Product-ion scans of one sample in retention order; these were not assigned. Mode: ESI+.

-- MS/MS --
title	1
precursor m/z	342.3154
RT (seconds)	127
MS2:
[48.9605]=82
[62.0617]=163
[87.0468]=82
[99.0586]=326
[106.1207]=82
[122.0946]=82
[169.1613]=82
[194.1611]=163
[221.2341]=70
[222.9809]=70
[224.1577]=70
[225.0233]=70
[227.9844]=82
[237.1505]=82
[282.2945]=1000
[283.2752]=82
[312.3705]=245
[342.3129]=245

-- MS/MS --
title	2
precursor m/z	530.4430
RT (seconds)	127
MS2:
[60.0860]=333
[85.0289]=1000
[120.9080]=333
[123.1232]=333
[210.2370]=333
[244.2100]=333
[253.0918]=333
[264.1200]=333
[277.1517]=333
[282.3015]=666
[327.0116]=286
[328.0594]=286
[332.9393]=286
[339.3111]=286
[387.3508]=333
[424.8143]=333
[463.8797]=333
[516.6932]=666

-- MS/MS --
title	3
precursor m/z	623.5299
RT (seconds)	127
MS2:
[55.0531]=69
[67.0610]=69
[79.0547]=69
[81.0691]=69
[91.0557]=206
[93.0702]=69
[95.0931]=206
[107.0900]=137
[109.1049]=69
[119.0852]=69
[121.1058]=69
[123.0499]=69
[153.0983]=137
[184.0830]=206
[265.2541]=137
[339.2930]=479
[530.4563]=137
[623.5219]=1000

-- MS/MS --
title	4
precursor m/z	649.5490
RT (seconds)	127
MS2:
[55.0562]=69
[79.0634]=69
[83.0859]=69
[91.0570]=138
[93.0729]=69
[95.0780]=69
[109.1005]=138
[113.0491]=69
[119.0852]=69
[121.1012]=69
[131.0888]=69
[133.1127]=69
[135.1227]=69
[145.1073]=69
[184.0772]=595
[339.3137]=208
[623.5429]=138
[649.5531]=1000

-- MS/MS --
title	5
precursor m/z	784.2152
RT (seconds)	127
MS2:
[184.0811]=1000

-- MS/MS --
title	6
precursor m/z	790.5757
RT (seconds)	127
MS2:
[184.0830]=90
[649.5495]=1000
[788.6373]=245
[790.5842]=117

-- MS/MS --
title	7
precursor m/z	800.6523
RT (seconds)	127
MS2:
[86.0962]=34
[184.0811]=343
[185.0797]=34
[480.3380]=34
[617.5005]=51
[649.5495]=1000
[659.5378]=34
[741.4755]=85
[782.5043]=34
[790.5605]=209
[798.0822]=34
[800.6490]=750

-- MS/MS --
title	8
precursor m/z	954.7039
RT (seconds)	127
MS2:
[79.0309]=123
[122.8660]=123
[131.0743]=123
[155.9512]=123
[184.0811]=246
[185.0777]=123
[295.0782]=123
[310.6813]=123
[348.6815]=123
[422.6793]=246
[498.3561]=123
[535.1893]=123
[549.4420]=246
[608.3395]=123
[741.4908]=246
[782.5869]=246
[800.6569]=1000
[954.7167]=493

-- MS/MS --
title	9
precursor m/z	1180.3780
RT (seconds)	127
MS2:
[116.9159]=500
[227.0199]=500
[250.2603]=500
[319.2510]=500
[326.8438]=500
[370.3836]=500
[403.9943]=500
[422.7400]=500
[466.9966]=500
[493.5707]=500
[541.7083]=500
[545.4567]=500
[560.0341]=500
[582.7015]=500
[609.3798]=500
[627.5816]=500
[702.7952]=500
[1180.3678]=1000

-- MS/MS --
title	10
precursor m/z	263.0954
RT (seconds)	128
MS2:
[57.0734]=336
[71.0831]=168
[85.1015]=168
[86.0088]=890
[118.0706]=168
[130.0690]=252
[131.9042]=168
[132.0124]=1000
[135.1031]=168
[144.0816]=168
[158.0873]=336
[169.0790]=168
[173.0345]=168
[174.0379]=496
[192.0499]=168
[212.2489]=336
[230.2542]=614
[263.0977]=168

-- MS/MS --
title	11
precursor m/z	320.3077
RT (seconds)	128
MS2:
[58.0661]=230
[91.0557]=696
[119.9456]=115
[130.0706]=230
[150.0893]=230
[168.8178]=115
[173.0807]=115
[179.0760]=115
[203.9193]=99
[204.0377]=99
[208.1413]=99
[209.7848]=99
[213.9825]=99
[228.2370]=575
[254.2602]=115
[282.2260]=115
[311.9533]=115
[320.3090]=1000

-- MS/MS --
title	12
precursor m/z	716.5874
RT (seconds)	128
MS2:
[44.0495]=29
[184.0811]=1000
[280.2769]=29
[311.2587]=29
[533.4286]=29
[575.5250]=828

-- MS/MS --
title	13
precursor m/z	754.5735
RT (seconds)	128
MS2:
[184.0791]=659
[613.5396]=14
[695.4971]=23
[754.5708]=1000

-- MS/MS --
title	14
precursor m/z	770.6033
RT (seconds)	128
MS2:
[86.0975]=21
[184.0791]=817
[339.2956]=28
[624.5399]=21
[625.5448]=1000
[629.5688]=46
[711.4579]=38
[766.5663]=112

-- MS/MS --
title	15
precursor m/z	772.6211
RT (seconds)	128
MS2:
[184.0791]=568
[770.6027]=33
[772.6210]=1000

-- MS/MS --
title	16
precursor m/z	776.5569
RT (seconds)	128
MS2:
[86.1014]=21
[184.0791]=290
[635.5175]=53
[717.4833]=23
[772.6171]=1000

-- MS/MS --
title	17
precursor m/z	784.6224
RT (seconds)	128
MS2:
[184.0791]=525
[784.6168]=1000

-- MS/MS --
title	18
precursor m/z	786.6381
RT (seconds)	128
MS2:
[184.0811]=532
[784.6129]=113
[786.6337]=1000

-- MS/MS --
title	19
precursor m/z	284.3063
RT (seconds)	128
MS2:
[55.0353]=147
[60.0827]=295
[73.0264]=147
[81.0691]=147
[89.0591]=147
[97.1072]=147
[123.0826]=147
[136.0652]=737
[144.8433]=147
[150.0806]=295
[165.0898]=147
[167.1347]=147
[173.7913]=126
[221.0794]=147
[232.1153]=147
[245.8555]=147
[248.0751]=147
[266.2987]=1000

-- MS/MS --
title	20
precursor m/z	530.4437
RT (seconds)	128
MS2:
[85.0289]=159
[110.0597]=80
[125.1587]=80
[184.0753]=80
[211.0956]=80
[213.1260]=80
[239.0826]=80
[245.1618]=80
[284.3358]=159
[302.0399]=80
[305.7245]=68
[345.9287]=80
[362.0169]=80
[379.3052]=80
[427.4919]=80
[473.3653]=80
[495.1860]=80
[530.4399]=1000

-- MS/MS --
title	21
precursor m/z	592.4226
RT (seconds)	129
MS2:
[86.0987]=147
[184.0810]=1000
[202.0091]=147
[233.8485]=147
[267.9387]=147
[316.3697]=147
[373.4270]=126
[373.9405]=126
[376.4558]=126
[377.3862]=126
[380.0665]=126
[380.3926]=147
[384.8542]=126
[422.8496]=147
[443.7915]=147
[473.3347]=147
[481.1205]=147
[530.4108]=147

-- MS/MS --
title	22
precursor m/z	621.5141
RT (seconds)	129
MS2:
[79.0522]=1000
[101.1353]=1000
[111.1149]=1000
[121.1135]=1000
[184.0791]=1000
[237.2326]=1000
[312.6710]=1000
[353.7592]=1000
[428.1808]=1000
[430.0382]=1000
[433.2968]=857
[433.4840]=857
[439.0230]=1000
[465.9310]=1000
[498.5442]=1000
[557.3265]=1000
[592.3586]=1000
[592.9744]=1000

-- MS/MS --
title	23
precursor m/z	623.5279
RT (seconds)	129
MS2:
[79.0621]=61
[81.0704]=123
[83.0910]=61
[83.8768]=61
[91.0570]=61
[95.0903]=123
[97.1045]=123
[102.8711]=61
[105.0708]=61
[107.0914]=61
[109.1078]=61
[113.1403]=61
[133.1094]=61
[184.0829]=245
[185.0796]=184
[339.2980]=458
[621.5299]=123
[623.5321]=1000

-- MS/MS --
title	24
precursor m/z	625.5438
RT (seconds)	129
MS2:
[67.0563]=73
[69.0737]=73
[83.0884]=146
[93.0756]=73
[95.0917]=73
[105.0722]=73
[119.0898]=146
[121.1027]=73
[135.1210]=146
[153.1313]=73
[157.0992]=73
[167.1002]=73
[171.1190]=146
[185.0719]=73
[339.3032]=366
[536.3667]=146
[623.5321]=293
[625.5410]=1000

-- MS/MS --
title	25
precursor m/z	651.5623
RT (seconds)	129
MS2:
[69.0702]=76
[86.0987]=76
[89.0512]=76
[92.0790]=152
[97.0920]=76
[98.0373]=76
[184.0753]=1000
[185.0796]=380
[186.0924]=76
[201.1511]=76
[285.2845]=76
[399.7063]=76
[436.8849]=76
[473.8363]=76
[480.9725]=76
[519.0853]=76
[548.1710]=76
[623.0339]=76

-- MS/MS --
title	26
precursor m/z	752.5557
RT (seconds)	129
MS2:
[86.0987]=9
[146.9874]=12
[184.0791]=345
[325.2957]=7
[547.4966]=9
[569.4821]=30
[611.5359]=83
[651.4741]=7
[693.4746]=129
[752.5528]=1000

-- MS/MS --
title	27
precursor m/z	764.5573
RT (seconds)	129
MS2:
[184.0791]=48
[339.2954]=30
[611.5359]=28
[623.5286]=1000
[693.4820]=26
[752.5644]=129
[764.5634]=104

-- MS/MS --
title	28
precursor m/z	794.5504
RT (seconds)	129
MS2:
[184.0791]=111
[186.0828]=20
[480.3255]=20
[611.4838]=20
[623.5286]=1000
[623.7778]=20
[651.5853]=20
[652.5578]=20
[653.5742]=269
[735.4830]=60
[764.5673]=95
[765.0726]=31

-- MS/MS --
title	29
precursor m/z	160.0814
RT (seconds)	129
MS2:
[42.0387]=428
[42.9576]=428
[58.9993]=500
[70.0689]=500
[87.9578]=500
[105.0650]=500
[106.0744]=500
[114.0405]=500
[115.0633]=500
[116.0528]=500
[117.0663]=500
[123.9964]=500
[129.0500]=500
[130.0673]=500
[131.0726]=1000
[132.0511]=1000
[142.0676]=500
[160.0796]=500

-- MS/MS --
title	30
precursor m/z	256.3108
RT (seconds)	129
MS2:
[41.0396]=250
[55.0551]=250
[57.9462]=250
[60.0859]=1000
[69.0726]=250
[69.9267]=250
[84.9252]=250
[89.0565]=250
[104.0691]=250
[109.1049]=250
[115.0542]=250
[118.0690]=250
[130.0657]=250
[131.0581]=250
[132.0527]=250
[133.0591]=250
[134.1100]=250
[160.0778]=500

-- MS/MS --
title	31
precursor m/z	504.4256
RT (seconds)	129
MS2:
[60.0838]=600
[67.9002]=200
[81.9229]=200
[85.0314]=200
[95.0698]=200
[124.9764]=200
[166.9386]=200
[170.9830]=200
[193.7891]=200
[256.3147]=400
[309.2930]=200
[313.2577]=200
[343.2859]=200
[361.3221]=200
[365.8132]=200
[384.0358]=200
[445.3561]=400
[504.4294]=1000

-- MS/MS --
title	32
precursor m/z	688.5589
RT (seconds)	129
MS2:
[66.0965]=42
[72.0437]=42
[74.0326]=42
[115.0768]=42
[136.1800]=42
[142.0174]=42
[184.0791]=410
[219.2152]=42
[233.2515]=42
[249.9668]=42
[262.2617]=42
[280.2720]=42
[292.9839]=42
[306.9913]=42
[308.1472]=42
[504.4294]=126
[547.4966]=1000
[688.5501]=282

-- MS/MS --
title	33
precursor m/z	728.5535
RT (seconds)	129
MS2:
[86.0961]=32
[184.0772]=1000
[669.4710]=27
[728.5590]=808

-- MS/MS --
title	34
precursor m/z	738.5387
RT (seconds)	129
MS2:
[184.0810]=33
[311.2660]=52
[597.5141]=1000
[728.5513]=62
[738.5429]=43

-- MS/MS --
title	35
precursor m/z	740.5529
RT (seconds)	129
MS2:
[184.0772]=25
[311.2685]=30
[313.2851]=58
[557.4659]=21
[597.5073]=398
[598.5107]=40
[599.5255]=1000
[681.4585]=27
[738.5391]=28
[740.5494]=265

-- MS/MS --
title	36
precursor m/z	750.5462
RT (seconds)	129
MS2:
[184.0810]=451
[476.3389]=25
[603.5687]=63
[609.5184]=42
[744.5858]=1000

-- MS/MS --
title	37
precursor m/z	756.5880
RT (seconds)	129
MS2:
[184.0810]=768
[756.5870]=1000

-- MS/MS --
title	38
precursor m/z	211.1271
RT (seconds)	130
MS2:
[42.0360]=40
[54.0359]=81
[59.0544]=40
[77.0952]=40
[81.0502]=1000
[82.0528]=40
[90.0567]=40
[99.0572]=81
[107.0653]=121
[122.0760]=517
[123.0827]=161
[124.0512]=81
[139.1067]=400
[148.0902]=81
[149.0889]=81
[165.1242]=161
[169.0845]=81
[211.1284]=242

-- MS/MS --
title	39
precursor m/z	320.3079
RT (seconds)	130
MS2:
[54.0225]=78
[58.0672]=311
[60.0457]=78
[81.0464]=311
[84.0546]=78
[91.0570]=1000
[122.0822]=78
[123.0702]=78
[139.0984]=78
[149.0769]=78
[165.1224]=78
[173.0789]=156
[184.0753]=78
[192.0558]=78
[201.7796]=78
[228.2455]=735
[228.8042]=78
[271.2779]=78

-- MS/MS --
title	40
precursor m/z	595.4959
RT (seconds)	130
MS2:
[44.9929]=500
[91.0530]=500
[107.0857]=250
[120.9512]=250
[123.0359]=250
[145.1023]=250
[147.1136]=250
[184.0792]=500
[211.2223]=250
[216.9842]=500
[228.2243]=250
[241.2433]=250
[257.7545]=250
[262.1890]=500
[263.3030]=250
[273.0980]=500
[311.2736]=500
[595.4893]=1000

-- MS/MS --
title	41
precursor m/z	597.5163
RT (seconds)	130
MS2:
[67.0564]=102
[69.0714]=102
[72.9172]=102
[79.0547]=204
[81.0704]=102
[85.1028]=204
[91.0597]=102
[94.1089]=102
[95.0876]=204
[97.1059]=102
[107.0871]=102
[123.0811]=102
[131.0904]=204
[135.1243]=204
[311.2736]=307
[313.2927]=204
[595.4790]=204
[597.5110]=1000

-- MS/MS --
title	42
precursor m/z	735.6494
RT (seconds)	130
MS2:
[184.0792]=1000
[185.0835]=360
[186.0848]=194
[187.0869]=23

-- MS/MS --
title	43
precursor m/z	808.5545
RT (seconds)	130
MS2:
[86.1001]=22
[125.0032]=34
[184.0811]=826
[185.0816]=97
[186.0886]=45
[262.0593]=100
[327.1590]=22
[334.0172]=22
[625.5343]=22
[667.5637]=22
[735.6016]=1000
[736.7302]=22
[749.5375]=34
[806.0544]=22

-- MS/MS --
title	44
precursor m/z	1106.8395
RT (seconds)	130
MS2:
[166.8660]=41
[181.7963]=41
[184.0773]=203
[193.0484]=41
[262.0707]=41
[285.2965]=41
[310.2455]=41
[315.9425]=41
[573.7260]=81
[667.4511]=81
[680.4540]=81
[726.5237]=122
[728.5555]=81
[749.5336]=81
[754.5709]=122
[755.5556]=122
[808.6140]=1000
[1106.8313]=203

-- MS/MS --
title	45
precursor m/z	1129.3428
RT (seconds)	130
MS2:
[148.8934]=71
[156.1250]=36
[166.9114]=36
[172.1372]=36
[182.1375]=36
[185.0261]=36
[191.8572]=36
[225.1519]=36
[239.0045]=36
[270.0894]=36
[282.9891]=36
[294.7934]=36
[363.0848]=36
[395.6512]=36
[405.8013]=36
[406.0618]=36
[806.6650]=71
[1129.3405]=1000

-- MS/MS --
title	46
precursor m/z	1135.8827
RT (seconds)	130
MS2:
[138.8532]=400
[184.0448]=200
[189.0933]=200
[191.8825]=200
[213.0687]=400
[217.2596]=200
[219.9254]=200
[222.9222]=200
[481.2379]=400
[511.2896]=400
[727.8956]=400
[733.5828]=400
[754.5361]=400
[781.5808]=400
[1029.6443]=400
[1129.3405]=800
[1129.8695]=600
[1135.8722]=1000

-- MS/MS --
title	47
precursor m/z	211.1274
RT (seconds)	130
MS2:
[40.0339]=32
[42.0342]=32
[44.0486]=63
[54.0380]=63
[55.0218]=32
[59.0620]=95
[81.0489]=1000
[107.0639]=63
[122.0775]=486
[123.0873]=95
[124.0919]=63
[139.1033]=253
[140.0880]=95
[148.0936]=63
[149.0821]=63
[150.0979]=63
[165.1169]=401
[211.1304]=158

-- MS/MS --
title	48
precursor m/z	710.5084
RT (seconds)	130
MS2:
[61.0023]=49
[81.0476]=147
[122.0744]=98
[123.0827]=98
[139.1000]=49
[148.0868]=49
[165.1206]=98
[184.0830]=98
[186.0790]=147
[203.8390]=49
[211.1100]=49
[267.2147]=49
[284.2222]=49
[285.2514]=49
[314.3533]=49
[328.2733]=98
[346.9202]=49
[569.4723]=1000

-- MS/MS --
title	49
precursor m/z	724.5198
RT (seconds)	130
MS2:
[184.0811]=413
[185.0835]=51
[583.4889]=21
[719.5704]=1000
[724.5212]=70

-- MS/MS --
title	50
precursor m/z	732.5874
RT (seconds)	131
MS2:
[184.0792]=1000
[730.5674]=64
[732.5820]=780

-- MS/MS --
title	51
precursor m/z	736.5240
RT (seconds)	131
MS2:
[184.0792]=456
[595.4927]=27
[732.5820]=1000

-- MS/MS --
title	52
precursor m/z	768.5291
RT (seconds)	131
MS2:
[86.0975]=40
[125.0032]=27
[146.9857]=40
[162.9606]=40
[184.0792]=88
[185.0816]=40
[186.0809]=40
[341.3022]=27
[476.3208]=40
[585.5037]=27
[595.4824]=340
[625.5624]=27
[626.5576]=27
[627.5605]=376
[709.4501]=404
[736.5891]=198
[737.0430]=27
[768.5326]=1000

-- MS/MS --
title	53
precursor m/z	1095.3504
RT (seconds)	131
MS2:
[52.9065]=200
[134.1361]=200
[184.0887]=400
[202.0851]=200
[360.9216]=200
[384.1269]=200
[575.7239]=200
[653.9230]=200
[673.6998]=200
[704.5101]=200
[718.5604]=200
[726.5578]=400
[727.5165]=200
[730.5484]=200
[732.5934]=400
[754.5747]=400
[801.5918]=400
[1095.3547]=1000

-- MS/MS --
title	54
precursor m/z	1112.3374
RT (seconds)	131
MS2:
[85.9267]=250
[100.0865]=250
[218.0288]=250
[229.1679]=250
[384.9868]=250
[409.8143]=250
[426.9228]=250
[456.1603]=250
[464.1098]=250
[496.4662]=250
[589.3732]=250
[651.8116]=250
[732.5858]=500
[752.5416]=1000
[754.5786]=500
[755.5788]=750
[1095.3036]=750
[1095.8246]=500

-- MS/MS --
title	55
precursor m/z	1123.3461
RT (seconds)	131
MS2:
[180.9654]=333
[237.9693]=333
[249.9514]=333
[253.0225]=333
[320.0576]=333
[457.6984]=333
[474.1884]=333
[565.3480]=333
[578.3538]=333
[704.5512]=333
[719.9474]=333
[730.5446]=333
[732.5706]=333
[733.5675]=333
[752.5609]=333
[754.5516]=333
[780.5949]=333
[1123.3551]=1000

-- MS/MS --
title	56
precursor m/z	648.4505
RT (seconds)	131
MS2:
[71.0749]=39
[86.1001]=39
[180.9730]=39
[184.0811]=1000
[201.2131]=39
[206.7993]=39
[223.2287]=39
[225.1225]=39
[230.2415]=39
[237.1528]=39
[263.2346]=39
[267.9826]=39
[310.7483]=39
[318.8419]=39
[372.4449]=39
[404.9498]=39
[427.3470]=39
[648.4506]=675

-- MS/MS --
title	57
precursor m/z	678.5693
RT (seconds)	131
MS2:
[184.0811]=1000

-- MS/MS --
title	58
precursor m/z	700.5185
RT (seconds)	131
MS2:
[86.0962]=31
[146.9909]=31
[184.0773]=1000
[260.8074]=31
[517.4445]=31
[559.4790]=31
[641.4446]=130
[678.5346]=740
[700.5135]=510

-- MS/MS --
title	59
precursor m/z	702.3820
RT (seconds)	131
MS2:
[184.0792]=1000
[561.5052]=32

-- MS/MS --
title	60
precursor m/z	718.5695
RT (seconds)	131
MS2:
[184.0811]=1000
[718.5682]=841

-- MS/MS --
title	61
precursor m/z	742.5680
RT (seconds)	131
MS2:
[86.0975]=24
[184.0792]=523
[577.5397]=27
[601.5476]=351
[683.4343]=66
[718.5682]=1000

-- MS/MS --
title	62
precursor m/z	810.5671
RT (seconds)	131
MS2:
[86.0988]=28
[162.9660]=28
[184.0792]=483
[184.9134]=28
[185.0835]=84
[201.9274]=28
[208.2124]=28
[227.0073]=28
[254.0206]=28
[262.0594]=297
[600.5174]=56
[601.5476]=1000
[669.5589]=84
[683.4306]=293
[726.5315]=56
[730.5752]=112
[742.5056]=802
[752.5766]=56

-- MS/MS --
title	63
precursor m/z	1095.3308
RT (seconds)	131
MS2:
[164.0370]=163
[174.2086]=163
[184.0773]=490
[191.8611]=163
[227.0814]=163
[262.0617]=490
[263.0272]=163
[315.3883]=163
[358.3978]=163
[400.4712]=163
[697.3295]=163
[700.3239]=163
[704.5663]=327
[706.5747]=163
[714.1447]=163
[753.5523]=327
[810.6257]=1000
[1095.3273]=957

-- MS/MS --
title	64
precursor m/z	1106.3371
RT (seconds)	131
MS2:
[81.9726]=250
[125.9210]=250
[196.2228]=250
[229.0127]=250
[247.0007]=250
[310.7136]=250
[589.2744]=250
[638.8240]=250
[704.5663]=250
[706.5673]=250
[726.5353]=750
[727.5357]=500
[752.5496]=750
[754.5634]=1000
[755.5906]=500
[780.5834]=750
[1095.3040]=750
[1095.8296]=500

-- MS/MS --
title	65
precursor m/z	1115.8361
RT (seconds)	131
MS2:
[103.1365]=163
[155.0049]=163
[169.9263]=163
[219.8880]=163
[302.9299]=163
[304.9168]=163
[325.3137]=163
[535.7229]=163
[552.6290]=163
[726.5277]=163
[727.5509]=163
[728.5520]=327
[732.5518]=163
[743.5552]=163
[745.0390]=163
[752.5380]=163
[754.5712]=327
[1115.8411]=1000

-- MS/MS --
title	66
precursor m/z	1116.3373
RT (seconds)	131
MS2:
[148.1262]=58
[175.0982]=58
[198.1093]=58
[213.7956]=58
[250.0803]=58
[259.1373]=58
[273.2885]=58
[275.7918]=58
[306.3369]=58
[311.6978]=58
[317.8365]=58
[321.1498]=58
[323.3219]=58
[443.8837]=58
[453.6755]=58
[623.8275]=116
[726.5277]=175
[1116.3341]=1000

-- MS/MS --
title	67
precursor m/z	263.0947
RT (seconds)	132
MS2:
[58.9983]=45
[86.0089]=911
[86.9931]=68
[100.0261]=229
[115.0573]=45
[117.0588]=68
[118.0691]=144
[130.0690]=213
[132.0157]=1000
[143.0830]=45
[144.0867]=91
[146.0281]=45
[157.0782]=45
[158.0909]=189
[173.0383]=68
[174.0454]=668
[176.0591]=114
[200.0784]=45

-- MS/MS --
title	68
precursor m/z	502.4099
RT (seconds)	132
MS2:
[60.0838]=112
[65.0496]=56
[77.0385]=56
[81.0780]=56
[85.0276]=112
[86.0089]=168
[90.9954]=56
[95.0890]=56
[100.0191]=56
[119.0914]=112
[121.1044]=112
[130.0674]=112
[132.0900]=168
[135.1244]=112
[174.0435]=168
[176.0554]=112
[313.2828]=112
[502.4054]=1000

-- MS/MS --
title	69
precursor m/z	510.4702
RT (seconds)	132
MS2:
[60.0838]=61
[62.9685]=52
[68.9792]=52
[71.0867]=52
[85.0302]=242
[145.0956]=61
[153.1315]=61
[169.9629]=61
[283.1997]=61
[294.1954]=52
[297.2283]=52
[300.7714]=61
[339.2569]=61
[341.9257]=61
[369.2973]=61
[462.9451]=61
[502.4180]=121
[510.4765]=1000

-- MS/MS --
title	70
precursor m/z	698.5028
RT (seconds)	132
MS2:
[131.0888]=37
[146.9841]=37
[158.2040]=37
[177.1218]=37
[184.0792]=319
[191.8242]=37
[211.0509]=37
[221.1067]=37
[233.0564]=37
[242.0211]=37
[280.2864]=37
[295.1072]=37
[515.4196]=74
[547.4905]=1000
[557.4863]=74
[639.4316]=112
[688.5101]=112
[698.5064]=267

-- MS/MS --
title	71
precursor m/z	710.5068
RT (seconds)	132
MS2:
[91.0597]=33
[120.9698]=33
[164.0137]=65
[174.1715]=33
[184.0792]=131
[185.0874]=33
[186.0944]=65
[187.0985]=33
[194.8491]=33
[208.8841]=33
[211.2102]=33
[285.2586]=98
[408.2711]=98
[450.2993]=65
[569.4758]=1000
[667.4623]=98
[695.4937]=65
[698.4952]=98

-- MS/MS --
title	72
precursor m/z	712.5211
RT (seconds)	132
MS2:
[44.0458]=30
[78.9997]=30
[86.1014]=30
[89.8594]=30
[132.0140]=30
[163.1545]=30
[176.0927]=30
[184.0830]=90
[186.0810]=30
[285.2634]=90
[317.2529]=60
[569.4859]=151
[571.4865]=1000
[653.4490]=121
[667.4550]=60
[669.4825]=60
[710.5064]=121
[712.5270]=370

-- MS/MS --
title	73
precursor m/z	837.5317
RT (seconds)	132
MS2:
[63.9750]=134
[67.9906]=134
[184.0849]=401
[185.0797]=134
[261.2206]=134
[262.0708]=134
[285.2372]=134
[297.1484]=134
[299.9871]=134
[318.0169]=134
[328.0291]=134
[360.2893]=134
[390.9550]=134
[413.9787]=134
[571.4999]=1000
[653.4526]=267
[712.5307]=401
[752.5612]=755

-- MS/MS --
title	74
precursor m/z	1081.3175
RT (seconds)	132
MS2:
[173.1307]=160
[184.0754]=321
[212.1037]=160
[365.9506]=160
[366.0662]=160
[374.1093]=160
[700.5247]=321
[704.5626]=481
[706.5785]=321
[726.5580]=321
[727.5395]=481
[728.5368]=321
[729.5690]=321
[732.5975]=321
[752.5573]=321
[753.5677]=321
[837.6479]=481
[1081.3164]=1000

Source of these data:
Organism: Homo sapiens
Instrument: ABI Sciex 6600 TripleTOF
Material: breast cancer cells
Strain: MCF-7
Genotype: YEATS7 knockdown
Run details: sample source: MCF-7 cell; chromatography: Reversed phase; ACQUITY UPLC BEH Amide (100 x 2.1mm,1.7um)
Data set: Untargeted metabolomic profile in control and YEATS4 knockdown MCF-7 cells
